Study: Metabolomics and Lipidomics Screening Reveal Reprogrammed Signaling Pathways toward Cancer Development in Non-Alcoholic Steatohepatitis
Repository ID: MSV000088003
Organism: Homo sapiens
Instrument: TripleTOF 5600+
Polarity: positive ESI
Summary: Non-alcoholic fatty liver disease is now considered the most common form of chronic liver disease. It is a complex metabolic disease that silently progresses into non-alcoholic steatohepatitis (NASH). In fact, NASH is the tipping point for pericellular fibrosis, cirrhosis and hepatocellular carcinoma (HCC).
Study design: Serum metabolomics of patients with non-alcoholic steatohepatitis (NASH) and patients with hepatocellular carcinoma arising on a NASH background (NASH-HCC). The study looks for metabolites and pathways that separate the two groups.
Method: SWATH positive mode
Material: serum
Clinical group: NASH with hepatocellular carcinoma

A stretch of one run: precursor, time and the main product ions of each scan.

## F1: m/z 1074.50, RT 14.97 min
120.0799 17
248.1250 22
270.1483 17
288.1510 40
398.1992 22
416.2125 100
417.2242 26
556.2762 17
645.3295 18
702.3456 40
740.3076 20
816.4300 15
1050.9292 18
1051.7046 28
1057.4933 19
1059.2748 23
1059.8115 17
1067.6552 16

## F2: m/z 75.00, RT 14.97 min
53.0015 18
53.0368 9
56.0479 9
59.0483 100
60.0450 12
61.0372 9
69.0422 27
72.0802 6

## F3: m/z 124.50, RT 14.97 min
58.0304 9
58.0652 68
59.0493 51
59.0726 24
61.0314 11
65.0398 33
70.0640 9
72.0817 13
73.0648 18
77.0387 11
93.0580 17
100.0776 11
107.0753 10
108.0789 14
109.0107 14
114.0910 13
115.0541 12
118.0867 100
119.0919 11
121.0312 20
122.0301 14
122.0961 19

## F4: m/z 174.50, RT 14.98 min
55.0553 14
57.0695 11
65.0401 25
77.0397 16
79.0530 9
84.9582 18
91.0561 12
93.0636 10
102.0941 12
103.0461 13
105.0687 12
107.0537 11
115.0570 11
121.0293 11
133.0665 13
133.1008 10
135.0439 23
135.0923 14
149.0233 100
150.0264 15
158.1540 34
163.0355 13

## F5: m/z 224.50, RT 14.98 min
69.0694 15
77.0383 11
81.0715 11
91.0539 9
93.0701 12
95.0853 13
121.0292 9
133.1002 9
141.0014 13
149.0234 100
150.0259 13
159.0666 16
161.0975 11
165.0566 11
173.0826 10
177.0578 20
195.1040 11
205.1587 29
207.1705 11
209.1185 9
211.1722 11
220.1814 11

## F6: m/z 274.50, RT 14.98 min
57.0683 5
149.0209 100
150.0253 10
195.1017 6
205.0848 5
209.1159 14
256.2974 15

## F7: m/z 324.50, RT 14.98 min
60.0783 13
85.0266 100
91.0530 19
112.8929 22
119.0469 16
183.1714 24
255.1111 13
277.2133 42
279.2286 18
285.2007 52
295.2240 18
301.1999 14
303.2298 16
307.1857 19
311.1543 19
312.3252 46
314.3390 52
315.3481 20
317.1165 22
318.2768 31
320.2905 20
321.1401 15

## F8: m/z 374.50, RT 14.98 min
85.0261 17
105.0674 59
121.0634 16
147.0665 14
149.0223 41
193.1232 13
297.2039 21
319.2343 12
335.2182 16
351.1906 73
352.1969 12
353.1993 14
353.2498 14
354.2391 21
355.2515 27
356.2792 100
357.2799 32
361.2330 23
367.1834 20
368.2792 59
369.2829 17
371.2629 27

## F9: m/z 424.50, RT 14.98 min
105.0676 28
121.0639 14
121.1012 9
147.0644 8
185.1167 8
267.1235 17
323.2741 11
341.2838 11
387.1814 51
388.1859 12
403.2311 9
407.1815 10
409.1644 100
410.1618 23
411.1791 11
411.2691 18
413.2645 12
414.2954 14
416.3163 60
417.3219 24
421.2401 9
422.2657 25

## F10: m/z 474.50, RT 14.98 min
112.8941 7
147.0664 9
297.2394 7
341.0163 20
342.0144 9
413.3038 8
429.0901 10
430.0870 8
445.1224 18
451.1997 7
455.2472 10
458.3473 100
459.1883 9
459.3503 28
461.2108 11
462.3257 8
463.2804 13
465.2441 7
465.3442 10
467.3009 11
469.2762 8
472.3104 7

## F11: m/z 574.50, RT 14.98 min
303.1678 13
323.2690 14
341.2881 15
359.2945 100
360.2931 24
517.3129 19
535.3220 17
551.1927 27
553.2469 21
555.3096 14
557.3048 16
561.2371 21
563.3392 20
564.3314 23
567.1609 41
567.3031 18
568.3557 18
569.1931 32
569.2838 13
570.3610 53
571.3617 36
572.3132 16

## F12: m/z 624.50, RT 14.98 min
221.0864 20
281.0516 20
299.1417 50
329.1389 16
355.0722 51
356.0711 15
602.1569 23
603.2433 26
609.2422 14
609.3411 22
609.4805 15
610.1885 100
610.3637 15
611.1873 61
611.3639 16
612.1870 65
613.1869 23
613.2809 23
614.2604 16
615.2885 22
617.1817 15
617.4402 21

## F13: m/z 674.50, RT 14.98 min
221.0827 31
272.2588 32
409.1665 52
425.1414 32
429.0852 40
431.0814 30
435.1366 30
448.3185 75
466.3337 33
473.3561 33
480.1371 30
481.1362 78
484.3439 52
653.3949 33
659.2806 36
660.3745 100
661.3984 40
665.3421 41
668.3363 39
669.2479 64
669.3505 42
671.2568 43

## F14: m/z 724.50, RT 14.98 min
328.2333 22
329.1497 27
383.3356 31
409.1628 55
425.1357 86
701.1959 29
701.3656 42
702.3951 22
703.5826 48
704.1666 48
705.1110 33
705.3568 100
705.4891 22
707.3143 67
708.4230 33
709.3534 22
710.3807 45
711.3705 27
711.4308 28
714.3281 46
716.3891 33
717.3617 22

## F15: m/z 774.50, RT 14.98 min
120.0798 31
409.1651 78
416.2027 36
425.1252 49
752.3090 48
757.5358 33
758.2128 79
758.4570 36
759.2164 57
760.2196 98
761.2216 43
762.3764 37
762.8036 34
763.3484 35
763.4114 37
766.4769 75
767.4130 35
767.5374 46
768.5159 30
769.4578 46
771.3920 33
772.5331 100

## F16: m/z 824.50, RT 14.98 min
120.0804 50
136.0747 25
416.2133 24
425.1277 100
426.1312 25
694.3553 21
779.4191 21
782.5685 21
800.4272 24
802.3644 25
802.5613 29
805.4238 28
806.7811 24
812.4855 23
813.4431 20
815.4056 40
816.5688 50
817.4018 32
817.4839 20
818.5065 24
820.9705 22
822.0300 24

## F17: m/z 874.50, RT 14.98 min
120.0814 71
136.0740 55
416.2179 86
556.2797 39
669.3506 48
815.4597 43
820.4390 43
853.1510 52
854.4510 44
855.4748 43
855.9804 57
856.5590 69
857.5363 50
860.6059 100
861.3629 48
864.5462 43
866.8027 38
867.5012 51
867.8557 43
868.2708 41
872.5425 44
872.7433 64

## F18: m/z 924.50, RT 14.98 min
120.0803 68
136.0751 44
248.1230 43
270.1472 25
288.1549 33
398.1970 24
416.2137 100
417.2190 25
684.3345 32
702.3391 37
703.3448 26
763.4106 24
815.4225 35
901.5844 25
902.5852 30
904.6235 29
906.7059 27
915.4576 27
917.4831 26
919.4876 26
920.9383 25
921.5156 39

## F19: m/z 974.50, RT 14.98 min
120.0800 50
136.0742 37
147.0747 32
248.1246 32
288.1528 30
416.2128 100
417.2186 30
556.2686 21
702.3397 59
703.3431 28
958.2209 21
963.5029 25
965.5087 27
966.3458 21
969.5612 39
969.8382 35
970.5869 33
970.7216 39
971.9675 22
972.3535 21
972.5327 29
972.7171 28

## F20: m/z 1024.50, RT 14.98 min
120.0772 32
136.0739 25
147.0743 23
248.1241 32
288.1503 28
398.1956 27
416.2101 100
702.3415 60
815.4125 22
944.4551 19
1001.5972 32
1003.7678 20
1004.4741 28
1006.6456 27
1007.5128 20
1008.0900 21
1009.5616 41
1010.5699 43
1017.8127 21
1017.9861 19
1018.7580 24
1021.9584 25

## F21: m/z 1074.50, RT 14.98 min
120.0796 18
147.0747 18
248.1259 23
288.1578 29
398.1993 24
416.2124 100
417.2155 20
684.3402 18
702.3483 52
740.3096 23
1043.5636 19
1047.5764 19
1051.1149 20
1056.3676 21
1058.1644 18
1058.4984 21
1067.3390 18
1068.3785 19
1069.0629 18
1069.8065 20

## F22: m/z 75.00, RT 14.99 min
51.0236 4
53.0008 12
53.0360 6
59.0476 100
60.0477 11
61.0407 11
69.0433 14
72.0800 5

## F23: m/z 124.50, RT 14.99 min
55.0549 9
56.0532 9
58.0654 72
59.0497 41
59.0724 30
65.0398 33
72.0823 22
73.0645 38
77.0394 18
79.0550 12
91.0577 11
93.0331 8
93.0551 11
100.0797 8
105.0731 9
106.0684 9
108.0818 12
118.0874 100
119.0875 10
121.0302 23
121.0823 10
122.0955 19

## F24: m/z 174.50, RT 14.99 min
55.0532 10
65.0378 15
84.9589 10
105.0671 12
107.0470 13
115.0553 12
121.0278 19
130.0664 9
133.0643 13
135.0429 14
135.1045 10
141.0663 9
149.0236 100
150.0276 16
151.1074 15
158.1552 50
159.0802 9
161.0903 9
162.1185 10
163.0389 13
170.0924 9
172.1485 14

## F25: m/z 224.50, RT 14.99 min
55.0524 9
57.0689 11
67.0520 10
69.0681 9
77.0388 9
81.0683 11
91.0542 14
93.0681 13
95.0840 13
121.0280 9
145.0974 10
149.0230 100
150.0247 10
159.0638 13
165.0545 13
175.1468 10
177.0520 21
195.1008 18
203.1297 10
205.1575 35
209.1537 10
220.1780 16

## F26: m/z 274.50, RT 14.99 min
149.0228 100
150.0256 12
195.0999 4
201.0474 4
205.0848 7
209.1156 13
210.1212 5
251.1270 6
256.2989 16

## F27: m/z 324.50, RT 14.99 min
85.0286 100
95.0838 17
112.8948 20
119.0484 23
131.0853 17
133.0983 14
155.1065 14
157.0982 15
183.1700 24
277.2161 42
279.2285 21
283.1774 21
285.2080 49
295.2205 17
305.1672 16
312.3250 82
313.2262 16
313.3311 16
314.3410 31
315.1303 19
318.2785 15
320.2888 19

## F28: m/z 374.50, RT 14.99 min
85.0289 15
105.0701 83
121.0659 21
149.0228 65
193.1238 15
351.1980 62
352.2064 16
353.2443 34
354.2443 24
355.0713 18
355.2642 20
356.2813 100
357.2901 26
358.2238 15
358.3006 20
365.1694 14
367.1330 16
367.1852 15
368.2809 67
369.2073 15
369.2824 16
371.2577 35

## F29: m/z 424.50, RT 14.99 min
105.0697 21
121.0639 13
149.0252 9
267.1220 28
285.1346 13
323.2727 14
341.1943 13
341.2829 9
387.1823 59
388.1857 13
389.2677 9
405.2199 14
407.1974 16
409.1615 100
410.1678 22
411.1922 16
416.3162 65
417.2075 9
417.3216 19
419.2393 9
419.3190 11
420.2450 9

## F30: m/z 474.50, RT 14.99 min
147.0652 8
281.0448 7
297.2439 7
341.0206 23
342.0203 7
369.1195 7
417.2921 9
429.0902 18
430.0888 8
445.1182 30
446.1256 9
447.1220 9
451.1817 10
453.1740 22
456.3551 9
458.3488 100
459.3506 25
462.2960 7
466.2385 8
467.2926 8
470.3555 8
471.2819 11

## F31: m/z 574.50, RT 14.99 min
303.1718 11
323.2730 14
341.2822 24
355.0765 13
359.2967 100
360.2993 31
535.3207 17
551.2033 13
552.2326 14
553.3323 19
555.3102 17
558.3902 11
560.2957 14
561.2332 17
562.3515 12
563.3381 18
565.2903 12
567.1614 35
568.1664 17
569.1863 27
570.3690 33
571.3653 26

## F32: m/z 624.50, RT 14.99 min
221.0843 25
281.0501 14
299.1392 64
300.1421 16
355.0711 53
356.0688 25
601.3334 19
602.1624 22
604.2764 16
604.3663 16
607.2878 17
610.1819 100
610.3842 14
611.1799 60
612.1850 44
613.1675 14
613.3026 18
615.2567 16
615.4359 27
617.4606 27
619.4755 18
621.3828 21

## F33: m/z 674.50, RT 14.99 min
313.1528 25
355.0718 31
429.0947 27
435.1288 32
448.3246 30
466.3315 28
479.1235 29
480.1341 73
481.1288 100
482.1401 32
483.1193 32
484.3415 46
653.2514 38
655.3379 28
657.3206 30
660.3709 27
661.3809 53
663.1989 30
664.2948 42
665.3318 34
669.2537 47
670.2645 31

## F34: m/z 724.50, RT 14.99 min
184.0704 63
409.1623 69
425.1406 43
701.2209 52
701.6027 46
702.3298 59
703.3309 52
705.3386 90
705.4268 56
706.3775 61
707.4041 56
708.4308 81
709.4044 100
710.3661 73
713.2526 42
713.3808 64
715.3505 60
717.3425 43
718.3513 44
719.3107 50
720.3145 68
720.3904 46

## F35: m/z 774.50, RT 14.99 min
120.0796 58
159.0966 42
323.2583 37
409.1585 57
416.2079 52
503.0664 37
752.4407 38
753.4357 60
754.4536 40
754.9921 63
757.3882 42
758.2208 61
759.2325 80
760.2210 84
761.2193 90
761.9926 38
762.0620 40
763.3828 65
764.4208 92
765.4161 42
766.3259 38
772.5339 100

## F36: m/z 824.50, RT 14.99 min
86.0965 29
120.0805 60
136.0759 23
416.2177 32
425.1310 100
684.3405 26
782.3749 22
802.5037 23
806.2845 23
806.6281 28
807.4576 23
809.9937 25
810.2218 27
810.3849 20
812.5238 21
815.4104 27
816.5720 42
817.7421 32
819.4894 20
820.1568 23
820.5040 22
821.5527 23

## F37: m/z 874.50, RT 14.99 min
120.0785 77
136.0758 51
147.0737 38
248.1297 44
416.2128 87
604.2676 38
702.3441 48
815.3887 60
853.4908 35
855.4660 72
856.4911 71
858.5684 40
860.5949 100
861.5840 57
864.4833 44
865.0487 36
865.5546 68
866.6310 47
867.2391 36
869.6749 46
870.4393 42
872.6528 50

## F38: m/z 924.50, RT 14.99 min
120.0807 64
136.0748 38
248.1246 36
416.2112 100
544.2681 29
702.3447 33
740.2829 28
815.4406 51
895.7538 29
900.5538 34
901.3233 34
905.5073 31
906.0073 27
906.2570 38
908.1168 33
908.4163 27
909.2964 30
913.4586 49
914.3867 30
921.5269 85
922.4908 55
924.5131 36

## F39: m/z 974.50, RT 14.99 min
120.0804 43
136.0764 32
147.0768 22
248.1254 31
288.1560 22
398.2088 24
416.2141 100
417.2153 24
556.2731 19
702.3438 55
703.3498 25
815.4350 20
958.5198 19
965.5316 26
968.6627 22
969.5815 24
970.7236 23
970.9269 24
971.6932 25
972.0600 31
972.5187 28
972.7343 22

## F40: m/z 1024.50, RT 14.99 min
120.0804 22
136.0761 17
147.0788 16
248.1270 41
288.1598 26
398.2045 19
416.2184 100
417.2160 30
556.2737 21
702.3430 39
815.4362 17
944.4796 16
1006.6335 16
1007.5023 25
1009.6476 21
1009.9551 25
1013.5972 18
1015.4180 20
1020.5494 18
1020.7758 17
1021.2574 19

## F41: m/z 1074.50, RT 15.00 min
120.0803 19
147.0764 18
248.1232 31
288.1553 25
416.2148 100
417.2172 27
645.3193 20
702.3397 48
1053.2699 24
1053.8796 18
1059.7946 19
1060.2584 20
1063.6173 19
1066.2578 28
1069.5070 20
1072.6753 20
1072.8866 19

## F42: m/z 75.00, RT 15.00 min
51.0216 11
53.0026 12
53.0372 9
54.0075 11
58.0640 8
59.0478 100
60.0466 14
60.0771 7
61.0374 6
69.0430 10

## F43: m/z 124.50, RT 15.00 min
55.0556 8
57.0700 14
58.0653 62
59.0499 39
59.0726 21
65.0395 32
70.0653 17
72.0814 39
73.0646 14
77.0402 10
79.0556 12
86.0603 7
91.0529 6
93.0591 6
100.0780 9
108.0847 15
109.0125 11
114.0937 8
116.0648 7
118.0881 100
121.0317 27
122.0975 12

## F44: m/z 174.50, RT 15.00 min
73.0638 12
77.0369 14
93.0681 14
102.0869 11
105.0692 11
107.0476 12
112.8959 11
121.1008 12
129.0662 13
133.0950 15
135.0390 21
135.0998 14
141.0689 13
145.0706 11
149.0216 100
150.0248 16
151.1093 18
158.1511 85
159.0799 12
162.1062 22
163.0407 19
170.0913 25

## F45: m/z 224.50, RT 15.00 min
69.0691 9
91.0524 14
93.0686 14
95.0836 17
121.0290 11
129.0669 10
133.1021 10
140.9987 13
149.0220 100
159.0653 16
165.0535 20
175.1468 11
177.0528 25
195.1006 16
205.1572 55
206.1600 13
207.1633 11
209.1133 15
211.1689 10
217.1600 9
219.0623 10
220.1802 21

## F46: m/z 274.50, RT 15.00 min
57.0683 4
149.0231 100
150.0264 13
195.1016 7
205.0861 6
209.1162 11
256.2969 18

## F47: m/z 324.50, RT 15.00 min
85.0286 100
95.0869 20
112.8958 35
119.0524 31
157.1038 19
183.1759 26
213.1078 16
267.1231 16
277.2192 34
285.2084 52
286.2102 21
303.2304 20
309.1815 17
311.2097 24
312.3270 79
313.2636 16
313.3284 27
314.3393 76
315.3477 17
318.2809 19
320.2966 23
321.1350 18

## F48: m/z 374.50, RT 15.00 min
85.0270 21
105.0689 100
121.0635 25
129.0536 17
149.0221 43
193.1211 31
266.9987 19
351.1941 96
352.2007 28
353.2132 47
353.2514 21
354.2430 39
355.0719 24
355.2526 26
356.2794 91
357.2844 33
358.2281 20
365.1735 19
367.1922 28
368.2789 75
371.1050 17
371.2566 21

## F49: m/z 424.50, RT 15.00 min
105.0691 24
119.0842 14
121.0642 24
149.1306 11
267.1202 33
285.1299 19
323.1884 13
323.2688 25
341.1948 15
341.2839 17
387.1765 64
388.1851 17
397.2631 13
409.1621 100
409.2891 12
410.1635 42
411.2302 11
415.2830 12
416.3136 61
417.3234 27
419.2436 29
422.3318 13

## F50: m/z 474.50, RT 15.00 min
221.0839 8
297.2447 11
341.0161 38
342.0192 10
429.0835 24
445.1133 26
446.1216 10
447.1104 9
451.2035 9
451.2881 9
453.1630 11
453.2098 11
454.1773 8
454.2691 11
457.2115 12
458.3469 100
459.2021 15
459.3469 45
461.2897 9
462.3297 12
463.2445 11
466.2595 9

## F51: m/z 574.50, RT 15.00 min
303.1730 16
341.2859 21
359.2958 100
360.3009 31
517.3145 27
551.2059 21
553.2251 18
553.3099 20
555.2780 34
559.3119 19
561.2476 25
562.2627 14
563.3403 22
564.3439 17
565.3348 18
567.1675 47
568.1680 16
569.1957 60
569.3033 15
570.3540 41
571.3737 16
572.2731 17

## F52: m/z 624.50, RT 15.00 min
221.0841 18
299.1383 100
300.1436 17
329.1399 20
355.0675 73
356.0738 26
357.0713 18
441.1659 17
443.1861 18
601.2918 17
602.1525 26
609.3685 32
610.1892 58
610.3657 17
611.1871 43
611.2648 18
612.1810 42
613.1916 18
613.3062 34
615.3228 18
615.4365 19
617.3566 17

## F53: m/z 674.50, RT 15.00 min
341.0197 42
425.1352 43
429.0916 58
430.0927 43
435.1338 65
448.3225 59
465.1732 43
473.3388 43
480.1284 83
481.1363 100
482.1347 51
483.1321 39
484.3423 77
653.2604 47
654.2252 45
654.4131 54
660.3756 98
661.3855 63
669.2601 53
670.2700 53
671.2327 39
672.3176 45

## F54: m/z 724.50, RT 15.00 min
409.1648 58
425.1430 67
545.2692 37
667.1992 44
701.1906 40
701.5419 36
702.3519 65
703.2003 40
704.3126 48
705.3643 61
706.3517 44
707.3611 65
708.3647 40
708.4136 56
710.3610 100
710.4774 40
711.2155 34
711.3838 60
712.3458 38
717.3555 37
719.4099 37
720.9904 35

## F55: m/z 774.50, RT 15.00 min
389.2681 53
409.1709 95
425.1355 77
430.1095 34
694.3950 34
750.4092 46
751.4231 62
755.3973 44
756.3636 44
757.3564 60
758.2260 100
759.2191 76
760.2343 53
761.2524 41
761.3840 39
763.4274 34
763.5624 44
764.3141 55
768.4085 47
769.4580 46
770.5126 43
772.5523 79

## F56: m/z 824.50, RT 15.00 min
120.0803 40
416.2116 38
417.2244 20
425.1356 100
426.1335 28
558.2917 23
702.3647 24
763.4229 23
783.4286 25
788.3927 26
801.4599 28
804.3710 28
807.3730 23
810.4478 35
811.5331 34
812.5200 46
814.5370 20
816.2213 21
816.5646 73
817.6046 31
818.5381 21
819.4812 64

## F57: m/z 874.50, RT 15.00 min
120.0800 97
230.1171 52
248.1277 51
416.2197 77
577.5197 78
579.5491 53
702.3566 54
833.4772 69
851.4429 60
851.9886 56
854.2795 54
856.5254 58
857.4571 66
859.7448 54
860.4154 70
860.5941 100
861.5913 73
861.9947 79
863.5350 58
867.2020 54
867.4971 75
871.5225 59

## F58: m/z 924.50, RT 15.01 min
120.0804 57
136.0743 30
248.1252 31
416.2166 100
702.3344 34
888.2615 27
904.6272 42
905.5994 27
909.4951 25
909.8059 26
910.2222 29
910.9098 29
912.2506 36
912.5154 32
914.1516 24
916.1504 25
916.6672 27
917.4491 44
919.3701 32
921.5308 43
922.0221 29
924.5037 30

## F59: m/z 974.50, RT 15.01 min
120.0806 45
136.0770 34
248.1258 48
398.1971 36
416.2128 100
574.2864 24
702.3480 46
703.3268 26
944.4714 25
953.9847 24
955.5220 23
957.4386 22
960.0027 22
961.3605 27
965.5577 22
968.3884 25
969.1356 25
969.5715 32
969.9471 27
970.3999 24
970.6020 24
971.0583 39

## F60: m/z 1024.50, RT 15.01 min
120.0811 21
136.0759 24
147.0755 17
248.1261 29
270.1500 15
288.1582 24
398.2038 18
416.2176 100
417.2224 16
544.2709 20
684.3344 16
702.3388 64
703.3420 21
740.3015 15
815.4351 15
816.4191 18
944.4766 23
1005.2113 15
1007.5814 15
1009.5127 16
1020.5734 20

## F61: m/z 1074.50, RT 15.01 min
248.1279 37
288.1585 32
398.2001 27
416.2165 100
645.3190 23
702.3420 44
703.3439 24
1053.5537 33
1054.9266 30
1055.6106 39
1056.2728 25
1057.6497 24
1059.8774 23
1061.8325 25
1066.3580 21
1066.5513 22
1068.0713 27
1070.2012 23
1070.5199 21
1071.1921 22
1071.4957 24

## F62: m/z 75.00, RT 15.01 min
53.0002 11
59.0482 100
60.0461 9
60.0782 8
61.0294 22
69.0424 18
72.0815 8

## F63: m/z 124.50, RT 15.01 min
55.0525 7
58.0637 55
59.0478 45
59.0727 18
65.0377 35
72.0786 17
73.0632 22
77.0367 17
79.0510 13
80.0476 15
81.0683 7
84.9586 11
89.0479 9
91.0520 12
93.0346 8
108.0805 16
114.0883 9
118.0841 100
119.0849 11
120.0812 9
121.0276 27
122.0960 8
